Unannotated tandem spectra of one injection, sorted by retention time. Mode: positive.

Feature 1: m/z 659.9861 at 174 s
|m/z (Th)|rel_int|
|:---|:---|
|341.198|999|
|343.214|674|
|325.201|346|
|339.184|314|
|357.192|307|
|355.177|262|
|342.201|257|
|359.212|254|
|327.218|214|
|356.179|140|
|344.220|136|
|328.219|119|
|353.199|100|
|340.191|84|
|345.221|81|
|326.205|76|
|360.214|76|
|358.195|65|
|622.025|63|
|347.171|53|
|337.166|50|
|361.243|50|
|147.088|47|

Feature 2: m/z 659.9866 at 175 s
|m/z (Th)|rel_int|
|:---|:---|
|341.196|999|
|343.215|472|
|357.193|318|
|339.183|294|
|355.178|263|
|342.201|221|
|359.211|212|
|344.214|171|
|327.222|125|
|325.201|116|
|356.178|87|
|340.185|82|
|345.225|77|
|346.227|62|
|358.202|58|
|326.205|52|
|555.040|50|
|344.180|49|
|602.019|46|
|357.154|39|
|353.194|35|
|328.218|34|
|516.943|33|

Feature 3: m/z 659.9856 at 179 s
|m/z (Th)|rel_int|
|:---|:---|
|341.200|999|
|343.217|563|
|325.202|409|
|357.193|396|
|339.181|348|
|327.215|267|
|342.203|261|
|355.176|242|
|344.221|171|
|345.228|145|
|326.206|135|
|358.197|115|
|340.184|110|
|328.222|105|
|602.017|94|
|359.205|93|
|356.182|92|
|622.022|76|
|361.228|75|
|357.146|61|
|327.140|59|
|360.204|58|
|324.196|56|
|494.977|56|
|346.200|55|
|185.071|53|

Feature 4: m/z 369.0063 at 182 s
|m/z (Th)|rel_int|
|:---|:---|
|152.090|999|
|352.180|924|
|102.936|914|
|125.063|867|
|250.928|848|
|175.090|839|
|317.163|801|
|183.094|773|
|297.974|763|
|145.075|745|
|209.111|707|
|335.184|697|
|338.989|679|
|96.994|660|
|189.078|660|
|176.087|650|
|120.949|641|
|367.199|641|

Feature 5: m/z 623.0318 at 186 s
|m/z (Th)|rel_int|
|:---|:---|
|623.031|999|
|540.003|850|
|477.986|328|
|558.016|297|
|393.962|190|
|475.988|189|
|455.981|162|
|413.970|114|
|331.943|107|
|415.967|104|
|541.007|89|
|351.950|71|
|289.930|56|
|457.979|47|
|478.982|41|
|353.947|40|
|287.934|39|
|329.947|38|

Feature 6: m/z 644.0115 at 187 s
|m/z (Th)|rel_int|
|:---|:---|
|325.201|999|
|327.219|582|
|341.200|441|
|644.017|277|
|339.183|252|
|326.207|232|
|343.213|193|
|328.221|179|
|602.023|166|
|340.187|121|
|342.206|96|
|622.030|66|
|361.219|57|
|329.227|47|
|362.193|43|
|353.157|42|
|323.189|40|
|345.233|38|

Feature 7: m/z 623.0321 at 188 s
|m/z (Th)|rel_int|
|:---|:---|
|623.032|999|
|540.003|779|
|477.985|316|
|558.015|264|
|393.963|210|
|475.989|184|
|455.982|165|
|413.970|120|
|415.966|113|
|331.943|103|
|541.008|84|
|351.950|81|
|457.980|59|
|289.929|59|
|353.947|50|

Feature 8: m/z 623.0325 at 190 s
|m/z (Th)|rel_int|
|:---|:---|
|623.032|999|
|540.004|922|
|477.986|365|
|558.015|306|
|475.990|225|
|455.982|198|
|393.963|191|
|415.966|142|
|413.969|140|
|331.943|120|
|541.007|109|
|351.949|80|
|457.978|64|
|289.929|51|
|373.955|48|
|353.946|45|
|478.985|43|
|559.019|42|
|395.959|39|
|125.962|38|

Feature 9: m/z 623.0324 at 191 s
|m/z (Th)|rel_int|
|:---|:---|
|623.032|999|
|540.003|796|
|477.985|286|
|558.015|252|
|393.964|178|
|475.988|169|
|455.983|131|
|413.970|110|
|415.965|101|
|331.942|91|
|541.006|85|
|351.951|73|
|457.978|53|
|289.929|46|
|353.946|36|
|395.960|36|
|287.933|35|

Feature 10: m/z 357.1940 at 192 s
|m/z (Th)|rel_int|
|:---|:---|
|357.194|999|
|355.182|174|
|220.915|57|
|107.054|57|
|121.072|51|
|93.036|35|
|145.074|34|
|173.108|33|
|212.895|33|
|188.894|31|
|341.194|29|
|79.019|28|
|201.104|28|
|221.027|27|
|211.129|26|
|161.074|26|
|224.131|25|
|209.117|25|
|187.092|24|
|133.073|24|
|117.042|24|
|137.066|23|
|140.991|23|
|293.129|23|
|343.184|22|
|123.051|21|

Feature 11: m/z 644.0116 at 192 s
|m/z (Th)|rel_int|
|:---|:---|
|325.200|999|
|327.219|753|
|644.012|321|
|341.196|305|
|326.207|270|
|339.182|203|
|343.215|187|
|602.023|126|
|328.218|102|
|345.228|99|
|262.243|71|
|344.214|62|
|521.506|58|
|313.131|53|
|133.943|52|
|342.210|52|
|355.175|48|
|456.767|48|
|500.474|48|
|518.489|47|

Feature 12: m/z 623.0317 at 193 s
|m/z (Th)|rel_int|
|:---|:---|
|623.033|999|
|540.004|859|
|477.985|321|
|558.016|266|
|393.962|197|
|455.982|183|
|475.988|171|
|413.970|124|
|415.966|121|
|541.007|105|
|331.942|94|
|289.930|66|
|457.979|58|
|351.950|58|
|353.946|39|
|290.913|38|
|559.018|38|

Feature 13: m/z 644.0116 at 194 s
|m/z (Th)|rel_int|
|:---|:---|
|325.202|999|
|327.217|796|
|339.183|559|
|644.011|485|
|341.197|466|
|326.206|305|
|343.214|201|
|602.025|147|
|328.222|115|
|342.201|103|
|344.220|103|
|327.185|97|
|264.256|88|
|323.186|88|
|340.185|86|
|83.011|68|
|502.500|62|
|519.986|61|
|359.188|55|
|357.194|54|
|519.503|53|
|360.178|52|
|521.510|47|
|115.041|47|
|359.217|47|

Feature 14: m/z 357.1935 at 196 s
|m/z (Th)|rel_int|
|:---|:---|
|357.195|999|
|355.178|316|
|181.079|77|
|121.072|68|
|171.093|63|
|145.074|62|
|185.110|61|
|133.073|58|
|159.091|57|
|105.038|45|
|189.101|44|
|195.099|44|
|214.896|44|
|341.167|42|
|183.089|41|
|173.069|39|
|339.177|39|
|197.111|39|
|109.070|36|
|84.924|34|
|131.056|33|
|145.037|32|
|161.110|32|
|114.885|31|
|147.093|31|

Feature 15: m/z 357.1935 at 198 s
|m/z (Th)|rel_int|
|:---|:---|
|357.192|999|
|355.178|304|
|297.127|116|
|105.038|75|
|131.057|63|
|143.061|57|
|145.074|55|
|133.071|50|
|197.114|49|
|95.051|48|
|169.078|46|
|157.077|42|
|173.110|42|
|171.091|41|
|155.062|40|
|253.178|37|
|217.103|34|
|177.065|33|
|107.053|32|
|327.179|32|
|137.002|30|
|87.965|30|
|317.193|29|
|91.021|27|
|93.037|27|
|223.129|26|
|142.049|26|
|173.070|26|
|195.095|25|
|206.906|25|
|251.164|24|

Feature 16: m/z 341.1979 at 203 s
|m/z (Th)|rel_int|
|:---|:---|
|341.197|999|
|339.183|95|
|133.074|59|
|121.071|52|
|147.094|43|
|201.145|33|
|175.126|29|
|221.031|29|
|188.893|28|
|159.094|27|
|83.049|26|
|107.054|26|
|125.067|25|
|109.033|24|
|159.052|24|
|81.035|24|
|105.037|23|
|179.088|23|
|144.901|22|
|119.030|22|

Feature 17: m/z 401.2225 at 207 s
|m/z (Th)|rel_int|
|:---|:---|
|401.222|999|
|341.196|644|
|399.205|600|
|343.215|199|
|339.183|183|
|342.203|183|
|133.943|120|
|344.214|106|
|357.171|99|
|266.049|90|
|359.180|80|
|171.090|79|
|343.177|73|
|114.891|72|
|147.089|72|
|115.927|70|
|133.072|70|
|121.072|60|
|157.079|60|
|202.092|60|
|273.103|60|
|293.128|59|
|194.999|58|
|253.057|58|
|340.184|58|
|243.060|57|
|161.069|57|
|318.035|56|
|375.180|56|
|199.131|54|

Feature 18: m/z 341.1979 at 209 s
|m/z (Th)|rel_int|
|:---|:---|
|341.198|999|
|339.187|288|
|131.061|73|
|211.044|73|
|135.091|72|
|121.073|71|
|105.037|68|
|133.073|67|
|95.051|57|
|223.132|54|
|81.033|53|
|145.077|53|
|132.903|48|
|211.126|48|
|147.094|46|
|143.054|43|
|244.221|42|
|109.070|41|
|119.057|41|
|91.020|40|
|285.204|39|
|110.065|39|
|159.090|39|
|168.069|39|
|227.153|39|

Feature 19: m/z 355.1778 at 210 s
|m/z (Th)|rel_int|
|:---|:---|
|355.178|999|
|119.056|77|
|353.157|73|
|107.052|53|
|339.179|44|
|353.205|37|
|133.074|36|
|238.861|35|
|262.168|35|
|135.052|32|
|105.039|32|
|160.899|31|
|162.894|28|
|109.071|28|
|137.068|28|
|223.112|27|
|157.075|27|

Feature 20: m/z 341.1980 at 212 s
|m/z (Th)|rel_int|
|:---|:---|
|341.198|999|
|339.180|90|
|133.073|37|
|98.951|27|
|171.095|27|
|119.054|26|
|107.053|25|
|131.060|22|
|199.048|20|
|125.065|19|
|240.891|18|
|170.088|18|
|161.071|16|
|223.043|15|
|137.068|15|
|149.071|14|
|285.199|14|
|187.082|14|

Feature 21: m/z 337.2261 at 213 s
|m/z (Th)|rel_int|
|:---|:---|
|165.066|999|
|203.086|325|
|319.214|316|
|123.051|231|
|149.068|216|
|135.088|215|
|93.035|207|
|159.090|203|
|121.071|193|
|133.073|182|
|137.068|173|
|161.071|173|
|119.056|171|
|145.074|167|
|301.201|158|
|175.087|149|
|125.066|147|
|91.020|146|
|191.120|140|
|147.090|140|
|95.051|139|
|151.087|137|
|107.055|134|
|177.067|134|
|163.089|133|
|161.109|132|
|135.052|127|
|187.090|116|
|131.057|111|
|166.071|106|
|177.103|103|
|197.109|102|
|173.106|99|
|171.090|99|
|165.101|98|
|207.116|98|

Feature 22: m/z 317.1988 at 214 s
|m/z (Th)|rel_int|
|:---|:---|
|165.067|999|
|133.073|799|
|105.038|775|
|145.074|759|
|119.055|662|
|203.086|595|
|157.075|589|
|131.057|579|
|107.053|559|
|161.072|553|
|147.090|520|
|149.069|489|
|121.073|465|
|147.055|416|
|159.091|414|
|161.109|412|
|177.068|400|
|143.057|393|
|171.095|393|
|135.052|381|
|117.038|345|
|175.087|340|
|137.069|333|
|189.068|324|
|183.092|316|
|173.108|307|
|197.110|303|
|185.109|301|
|155.059|286|
|135.088|286|
|253.178|283|
|95.053|277|
|93.035|266|
|81.034|261|
|191.083|255|
|169.077|249|

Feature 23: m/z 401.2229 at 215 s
|m/z (Th)|rel_int|
|:---|:---|
|401.224|999|
|341.200|359|
|343.212|286|
|399.206|245|
|357.161|91|
|121.070|90|
|133.940|83|
|145.072|72|
|122.985|64|
|199.130|63|
|80.910|62|
|115.927|61|
|325.166|55|
|147.051|55|
|342.195|53|
|143.977|52|
|291.107|52|
|339.184|51|
|373.946|51|
|173.109|50|
|229.051|49|
|244.912|48|
|143.063|47|
|399.165|47|
|117.038|47|
|268.973|47|
|248.962|46|
|344.227|46|
|214.897|45|
|271.102|44|
|375.173|44|
|171.093|43|
|293.098|43|
|363.148|43|

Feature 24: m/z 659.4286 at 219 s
|m/z (Th)|rel_int|
|:---|:---|
|341.198|999|
|342.201|198|
|343.213|108|

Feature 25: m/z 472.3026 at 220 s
|m/z (Th)|rel_int|
|:---|:---|
|408.302|999|
|472.301|433|
|409.303|275|
|343.209|145|
|152.042|96|
|393.306|87|
|337.262|86|
|107.054|71|
|341.198|63|
|469.262|52|
|140.040|50|
|245.972|49|
|457.272|47|
|232.909|44|
|121.072|43|
|191.083|42|
|251.183|42|
|181.095|41|
|249.206|41|
|355.149|41|
|392.302|39|
|265.172|38|

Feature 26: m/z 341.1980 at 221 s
|m/z (Th)|rel_int|
|:---|:---|
|341.198|999|
|339.182|82|
|105.037|45|
|119.054|37|
|159.090|31|
|93.036|27|
|133.072|25|
|171.092|23|
|173.108|23|
|147.055|23|
|188.892|23|
|123.089|21|
|91.022|20|
|107.052|20|
|135.087|19|
|145.078|19|
|121.035|18|
|240.222|17|
|95.052|17|
|207.097|17|
|201.103|16|
|181.077|16|
|211.131|16|
|106.041|15|
|262.843|14|
|81.035|14|
|130.975|14|
|163.085|14|
|256.892|14|
|151.049|14|
|149.105|14|
|116.954|13|
|137.069|13|
|203.122|13|
|152.997|12|
|125.066|12|

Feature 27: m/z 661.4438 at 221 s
|m/z (Th)|rel_int|
|:---|:---|
|341.198|999|
|343.213|451|
|342.201|262|
|339.183|138|
|344.217|66|
|345.193|37|
|357.196|35|

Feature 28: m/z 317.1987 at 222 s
|m/z (Th)|rel_int|
|:---|:---|
|133.073|999|
|119.056|912|
|107.055|879|
|105.037|793|
|159.092|761|
|131.057|759|
|121.071|726|
|147.090|718|
|145.074|687|
|157.074|665|
|93.036|600|
|171.093|569|
|143.059|565|
|135.051|522|
|95.052|515|
|81.034|502|
|175.088|502|
|183.093|489|
|161.071|479|
|169.077|449|
|163.087|427|
|173.109|423|
|197.112|402|
|149.069|372|
|135.090|348|
|147.055|336|
|91.019|323|
|185.110|313|
|199.127|307|
|149.106|280|
|177.067|273|
|201.104|270|
|142.051|253|
|215.124|249|
|159.057|237|
|173.071|234|

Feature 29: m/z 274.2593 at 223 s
|m/z (Th)|rel_int|
|:---|:---|
|274.259|999|
|256.244|179|
|102.060|56|
|84.924|53|
|106.055|51|
|133.075|43|
|158.901|43|
|105.036|30|
|143.059|30|
|88.041|30|
|241.215|30|
|161.068|29|
|186.114|29|
|93.034|28|
|257.250|28|
|158.076|28|
|184.926|24|
|192.920|24|
|174.118|24|
|148.989|23|
|213.031|23|
|91.020|23|

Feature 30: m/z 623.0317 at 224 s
|m/z (Th)|rel_int|
|:---|:---|
|623.031|999|
|540.003|865|
|477.984|329|
|558.015|266|
|475.989|177|
|393.963|165|
|455.981|154|
|413.970|116|
|415.967|104|
|541.006|99|
|331.942|97|
|351.950|76|
|289.930|59|
|457.978|48|
|353.947|41|
|373.958|39|
|269.920|37|

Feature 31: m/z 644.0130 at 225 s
|m/z (Th)|rel_int|
|:---|:---|
|341.197|999|
|325.201|245|
|342.199|235|
|327.217|175|
|644.011|86|
|326.209|80|
|231.158|72|
|520.502|65|
|343.206|60|
|602.024|57|
|262.237|46|
|213.141|44|
|357.192|44|
|327.179|40|
|325.165|38|
|327.146|33|
|163.035|30|

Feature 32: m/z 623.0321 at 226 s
|m/z (Th)|rel_int|
|:---|:---|
|623.031|999|
|540.004|780|
|477.985|290|
|558.015|239|
|475.990|161|
|455.982|151|
|393.962|137|
|413.970|104|
|415.965|101|
|331.944|88|
|541.005|83|
|351.950|59|
|457.978|58|
|289.930|51|
|353.946|36|

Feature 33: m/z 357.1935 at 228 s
|m/z (Th)|rel_int|
|:---|:---|
|357.194|999|
|355.178|756|
|325.166|336|
|105.037|299|
|197.110|231|
|313.164|187|
|311.149|151|
|161.067|145|
|185.109|141|
|243.118|126|
|327.180|117|
|155.059|115|
|119.056|112|
|149.033|107|
|145.074|105|
|187.089|103|
|121.071|94|
|133.072|94|
|223.129|93|
|143.057|91|
|195.097|90|
|107.052|89|
|91.020|89|
|135.050|84|
|341.197|83|
|130.048|81|
|151.049|80|
|131.057|79|
|201.105|79|
|167.052|75|
|201.022|75|
|93.037|75|
|159.006|75|
|339.179|72|
|121.036|70|
|225.147|69|

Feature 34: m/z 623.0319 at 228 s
|m/z (Th)|rel_int|
|:---|:---|
|623.032|999|
|540.004|820|
|477.985|305|
|558.016|260|
|475.990|167|
|393.962|166|
|455.982|151|
|413.970|111|
|415.964|98|
|541.006|94|
|331.943|79|
|351.950|67|
|457.979|45|
|289.929|45|

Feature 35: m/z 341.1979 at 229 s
|m/z (Th)|rel_int|
|:---|:---|
|341.198|999|
|339.181|83|
|119.054|32|
|131.055|31|
|145.072|29|
|121.071|23|
|147.090|23|
|81.035|21|
|187.122|18|
|147.052|17|
|129.042|15|
|151.082|14|
|95.052|14|
|161.105|13|
|219.161|13|
|133.074|12|
|160.899|11|
|124.057|10|
|160.990|10|

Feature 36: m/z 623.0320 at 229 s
|m/z (Th)|rel_int|
|:---|:---|
|623.032|999|
|540.004|754|
|477.984|272|
|558.015|264|
|475.988|164|
|455.982|156|
|393.962|145|
|415.965|91|
|413.969|88|
|541.007|85|
|331.943|73|
|351.949|63|
|353.946|45|
|289.930|42|
|457.978|41|
|395.958|35|
|291.924|35|

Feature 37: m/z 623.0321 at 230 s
|m/z (Th)|rel_int|
|:---|:---|
|623.032|999|
|540.004|879|
|477.985|330|
|558.016|290|
|475.988|191|
|393.962|181|
|455.983|176|
|413.970|142|
|415.965|117|
|541.008|106|
|331.942|92|
|351.950|78|
|457.979|58|
|289.930|46|
|269.921|46|
|287.932|42|
|290.913|41|
|329.946|40|
|373.954|39|
|395.959|37|
|311.934|35|

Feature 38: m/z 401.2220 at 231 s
|m/z (Th)|rel_int|
|:---|:---|
|401.221|999|
|341.198|136|
|399.205|62|
|339.181|37|
|343.212|34|
|342.202|34|
|115.929|14|
|145.075|11|
|183.095|11|
|147.091|10|
|133.942|9|
|357.171|9|
|375.177|9|
|159.008|9|
|123.051|8|
|202.088|8|
|169.074|7|
|339.149|7|
|361.189|7|
|113.931|7|
|131.057|7|
|173.107|6|
|107.057|6|
|381.192|6|
|121.032|6|
|143.057|6|
|154.936|6|
|117.040|6|
|253.097|6|
|344.208|5|
|189.104|5|
|185.113|5|
|275.081|5|
|197.029|5|

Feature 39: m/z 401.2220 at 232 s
|m/z (Th)|rel_int|
|:---|:---|
|401.223|999|
|399.205|412|
|341.197|253|
|339.185|71|
|343.216|67|
|381.201|62|
|345.163|50|
|327.154|41|
|107.053|34|
|321.169|33|
|135.089|32|
|115.929|30|
|342.202|30|
|213.144|29|
|149.072|28|
|357.166|27|
|157.074|26|
|177.103|24|
|91.018|24|
|131.057|23|
|133.943|23|
|344.218|23|
|205.100|20|
|159.092|20|
|173.069|19|
|375.181|19|
|183.093|19|
|201.145|19|
|323.174|18|
|121.037|18|
|309.134|18|
|319.887|17|
|291.116|17|
|105.036|17|
|155.011|17|
|211.125|16|

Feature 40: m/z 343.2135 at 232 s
|m/z (Th)|rel_int|
|:---|:---|
|341.198|999|
|343.214|982|
|145.075|65|
|105.037|58|
|131.059|45|
|197.113|43|
|173.111|42|
|159.093|35|
|199.127|35|
|110.030|32|

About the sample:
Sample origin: Sarcophyton glaucum
Instrument: maXis
Sample: method: C18 reverse phase, ESI positive, maXis; extract: dichloromethane-methanol (1:1); latitude and longitude as deposited: 7.70 N, 134.56 E; genotype: clade F; material: soft coral tissue, dried
Title: Sarcophyton coral samples from Palau
